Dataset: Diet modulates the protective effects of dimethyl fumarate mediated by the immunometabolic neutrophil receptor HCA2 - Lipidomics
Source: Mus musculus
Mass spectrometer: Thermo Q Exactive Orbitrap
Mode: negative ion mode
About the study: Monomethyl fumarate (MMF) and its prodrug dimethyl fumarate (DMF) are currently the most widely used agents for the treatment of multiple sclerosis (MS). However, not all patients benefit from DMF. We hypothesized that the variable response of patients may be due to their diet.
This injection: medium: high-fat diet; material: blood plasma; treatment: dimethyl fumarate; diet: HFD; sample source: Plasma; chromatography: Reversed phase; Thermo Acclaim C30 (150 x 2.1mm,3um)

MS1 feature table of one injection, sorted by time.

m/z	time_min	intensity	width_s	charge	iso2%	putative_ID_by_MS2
936.598	12.05	1.0e6	18	1	21	C49H88NNaO12P-
792.558	12.16	5.6e6	14	1	15
860.546	12.16	1.1e6	14	1	15
768.558	12.19	8.8e5	14	1	-	PE 38:3, C43H80NO8P [M-H]-
776.563	12.24	4.8e6	15	1	15	C45H79NO7P-
844.551	12.24	9.8e5	15	1	13
834.569	12.34	1.0e6	18	1	-
786.568	12.34	8.7e5	16	1	-
1480.893	12.40	3.9e7	16	1	39
750.547	12.40	2.2e7	13	1	13	C43H78NO7P [M-H]-
844.610	12.40	1.0e7	16	1	15	PC 37:2, C45H86NO8P [M+HCOO]-
840.615	12.40	7.0e6	16	1	16	C46H86NO7P [M+HCOO]-
1548.879	12.40	4.0e6	16	1	38
818.535	12.40	3.4e6	16	1	12
1481.393	12.40	1.6e6	10	1	-
822.604	12.40	1.1e6	16	1	13
912.598	12.40	1.0e6	22	1	-	C47H88NNaO12P-
886.522	12.40	8.9e5	16	1	17
784.588	12.40	8.7e5	16	1	-
882.626	12.46	1.7e7	19	1	17
950.613	12.46	2.0e6	19	1	19
1616.866	12.46	1.0e6	19	1	44
1018.602	12.46	9.8e5	19	1	19
1454.878	12.66	3.5e7	17	1	38
829.647	12.66	4.5e6	16	1	14	SM 40:2;O2, C45H89N2O6P [M+HCOO]-
1522.864	12.66	3.9e6	17	1	41
1455.379	12.66	1.5e6	10	-	-
1590.851	12.66	1.1e6	13	1	46
1489.372	12.66	9.8e5	10	-	-
806.594	12.71	2.0e7	16	1	13
803.631	12.71	4.6e6	20	1	13	SM 38:1;O2, C43H87N2O6P [M+HCOO]-
746.572	12.71	2.5e6	20	1	13
874.581	12.71	2.1e6	16	1	15
942.570	12.71	9.6e5	13	1	16
610.543	12.71	9.3e5	13	-	-
743.608	12.71	9.2e5	20	1	9
816.615	12.78	2.2e6	20	1	15	C44H86NO7P [M+HCOO]-
752.561	12.84	7.1e6	17	1	12
726.546	12.84	3.7e6	14	1	-	C41H78NO7P [M-H]-
794.572	12.84	9.6e5	17	1	-	PE 40:4, C45H82NO8P [M-H]-
832.610	12.88	9.4e7	19	1	15
772.587	12.88	9.0e6	19	1	13	C43H84NO8P [M-H]-
900.596	12.88	8.2e6	22	1	15
1620.215	12.88	3.7e6	16	1	49
1688.203	12.88	2.1e6	16	1	53
846.624	12.88	1.0e6	19	1	21	C44H86NO8P [M+CH3COO]-
894.623	12.88	9.9e5	16	1	19	C49H88NO8P [M+HCOO]-
855.661	12.94	3.7e7	16	1	15	SM 42:3;O2, C47H91N2O6P [M+HCOO]-
795.639	12.94	4.6e6	16	1	15
1643.270	12.94	2.4e6	13	1	58
1711.257	12.94	1.3e6	16	1	54
1756.190	12.94	1.1e6	19	1	55
923.649	13.00	4.4e6	19	1	18	C49H93N2NaO10P-
968.584	13.00	3.1e6	25	1	19
1779.243	13.00	8.7e5	19	1	63
1036.572	13.05	1.8e6	27	1	19
991.636	13.05	1.7e6	21	1	19
572.433	13.05	1.2e6	12	1	-
1104.559	13.05	1.1e6	27	1	17
1059.624	13.05	9.8e5	19	1	22
1480.892	13.19	1.5e6	19	1	64
858.626	13.24	6.2e6	19	1	16	PC 38:2, C46H88NO8P [M+HCOO]-
728.563	13.24	4.0e6	13	1	12
882.626	13.24	2.5e6	18	1	19
926.614	13.24	9.6e5	21	1	17
829.648	13.30	9.6e6	18	1	14	SM 40:2;O2, C45H89N2O6P [M+HCOO]-
776.563	13.30	4.0e6	16	1	15
800.629	13.30	1.8e6	13	1	14
897.635	13.30	1.8e6	18	1	15	C47H91N2NaO10P-
769.625	13.30	1.5e6	18	1	13
754.623	13.30	1.4e6	13	1	12	C44H84NO8-
866.631	13.30	1.0e6	18	1	-
965.623	13.30	1.0e6	18	1	16
744.559	13.36	9.4e5	15	1	-
852.662	13.49	2.9e6	14	1	17	C49H90NO10-
806.656	13.49	1.3e6	14	1	16	C48H89NO8 [M-H]-
778.580	13.74	1.9e6	14	-	-	PE O-40:5, C45H82NO7P [M-H]-
836.585	13.78	1.8e6	13	1	-
843.664	13.82	6.1e6	17	1	15	SM 41:2;O2, C46H91N2O6P [M+HCOO]-
826.646	13.82	1.4e6	13	1	15
911.652	13.82	1.2e6	17	1	18
780.639	13.82	1.0e6	10	1	13	C46H87NO8 [M-H]-
1468.895	13.87	1.6e7	14	1	38
1536.881	13.87	2.4e6	14	1	40
842.676	13.87	1.7e6	12	-	-
888.682	13.87	1.0e6	12	1	15
1604.868	13.87	1.0e6	14	1	42
779.583	14.01	9.1e5	15	1	-
816.661	14.08	8.7e5	12	-	-
817.649	14.12	2.4e6	20	1	13	C45H90N2O8P-
802.580	14.20	2.9e6	12	1	17	C47H82NO7P [M-H]-
838.601	14.24	1.4e6	14	1	18
910.659	14.28	9.4e5	17	-	-
872.688	14.31	9.2e5	13	1	15
780.595	14.40	3.0e6	14	1	13
866.632	14.40	9.0e5	18	1	-
529.465	14.45	1.3e7	11	1	8
843.663	14.50	4.4e6	17	1	15	SM 41:2;O2, C46H91N2O6P [M+HCOO]-
846.671	14.50	1.2e6	14	1	13
911.655	14.50	1.0e6	29	1	15
800.665	14.50	9.1e5	14	1	13
814.645	14.50	8.6e5	14	1	-
766.543	14.55	9.5e5	14	1	14
984.711	14.55	9.1e5	14	1	22
804.594	14.59	3.4e6	14	1	-	C47H84NO7P [M-H]-
1129.625	14.73	1.8e6	24	1	19
846.564	14.73	1.4e6	14	1	-
1197.612	14.73	9.9e5	24	1	24
778.576	14.79	9.7e6	14	1	-	C45H82NO7P [M-H]-
993.651	14.79	5.9e6	21	1	18
1061.639	14.79	3.2e6	21	1	18
868.644	14.79	2.9e6	18	1	23
1806.324	14.79	2.3e6	18	1	62
1874.310	14.79	1.4e6	18	1	58
857.676	14.82	1.6e8	18	1	16	C48H94N2O8P-
925.663	14.82	2.0e7	18	1	16	C49H95N2NaO10P-
797.654	14.82	1.9e7	18	1	16
1670.351	14.82	7.4e6	12	1	58
1738.338	14.82	4.0e6	15	1	62
1577.128	14.82	1.6e6	12	2	-
1170.290	14.82	1.5e6	15	2	-
871.693	14.82	1.5e6	18	1	24	C49H96N2O8P-
1611.123	14.82	1.4e6	12	1	-
847.647	14.82	1.2e6	15	1	44
939.679	14.82	9.2e5	18	1	17
1482.905	14.87	4.2e7	15	1	39
1550.891	14.87	3.0e6	15	1	45
730.576	14.87	2.0e6	15	1	-	C41H82NO7P [M-H]-
840.659	14.87	1.4e6	12	1	-
2295.572	14.87	1.1e6	15	1	104
1483.406	14.87	8.5e5	12	1	-
806.608	14.93	1.1e6	16	1	29
860.639	14.99	1.8e6	23	1	14
834.624	15.04	6.4e6	19	1	14	PC 36:0, C44H88NO8P [M+HCOO]-
1644.339	15.04	9.6e5	15	1	59
831.661	15.09	5.8e7	19	1	15
899.648	15.09	9.5e6	19	1	16
771.639	15.09	9.3e6	19	1	13
967.636	15.09	4.0e6	16	1	16
754.576	15.09	1.8e6	12	1	-
1618.321	15.09	1.4e6	12	1	59
1686.308	15.09	9.5e5	12	1	68
780.592	15.14	8.7e6	13	1	14
1035.623	15.14	2.4e6	18	1	18
848.580	15.14	1.4e6	13	1	13	C46H84NNaO9P-
1103.611	15.14	1.4e6	20	1	20
854.674	15.19	2.4e7	14	1	17	C49H92NO10-
808.669	15.19	1.0e7	14	1	15	C48H91NO8 [M-H]-
844.645	15.19	3.2e6	16	-	-
922.662	15.19	3.0e6	11	1	18
690.605	15.19	1.7e6	12	1	-
898.701	15.19	1.3e6	12	1	18
644.600	15.19	1.2e6	12	1	-
527.448	15.25	5.7e6	13	1	8
871.663	15.25	1.2e6	13	1	19
846.649	15.25	1.0e6	26	-	-
756.593	15.40	4.0e6	12	1	14
845.648	15.40	2.0e6	26	-	-
804.594	15.40	1.5e6	12	1	-
828.660	15.43	2.1e7	12	1	15
782.653	15.43	1.2e7	12	1	15	C46H88NO8-
818.631	15.43	3.2e6	12	1	40
896.646	15.43	3.1e6	12	1	16
872.686	15.43	1.1e6	10	1	-
857.678	15.52	1.3e7	15	1	26	SM 42:2;O2, C47H93N2O6P [M+HCOO]-
925.665	15.52	2.8e6	17	1	27
993.653	15.52	1.6e6	17	1	28
797.655	15.52	1.5e6	17	1	22
1061.640	15.52	1.1e6	17	1	32
1129.628	15.52	8.7e5	17	1	31
527.448	15.62	3.2e7	12	1	8
1496.923	15.65	8.5e5	10	1	41
806.611	15.72	1.3e6	16	1	17
664.628	15.72	9.0e5	14	1	10
871.696	15.75	1.2e6	16	1	18
854.677	15.79	8.7e5	13	1	-
638.611	15.92	1.2e6	13	1	12
684.617	15.92	1.0e6	13	1	12	C41H82NO6-
844.690	15.95	9.8e5	12	-	-
877.704	15.95	8.9e5	15	1	15
845.678	16.01	3.0e7	14	1	15	C46H93N2O6P [M+HCOO]-
913.665	16.01	6.4e6	16	1	17
785.655	16.01	4.0e6	14	1	13
981.653	16.01	3.5e6	16	1	19
1049.640	16.01	2.3e6	16	1	19
1117.628	16.01	1.7e6	16	1	20
1185.615	16.01	1.2e6	16	1	22
1253.602	16.01	9.3e5	18	1	21
808.626	16.19	1.6e6	11	1	14
842.676	16.21	8.6e6	9	1	16	C48H92NO10-
796.670	16.21	4.1e6	9	1	14	C47H90NO8-
910.664	16.21	1.5e6	9	1	18
832.647	16.21	1.2e6	9	1	53
874.703	16.25	1.0e6	9	1	17
806.611	16.42	8.8e5	13	1	-
692.623	16.51	7.0e6	12	1	11	C43H82NO5-
646.617	16.51	4.2e6	12	1	11	C42H80NO3-
682.594	16.51	2.0e6	12	1	37
709.613	16.51	1.8e6	12	1	12
758.609	16.55	1.4e6	13	1	26
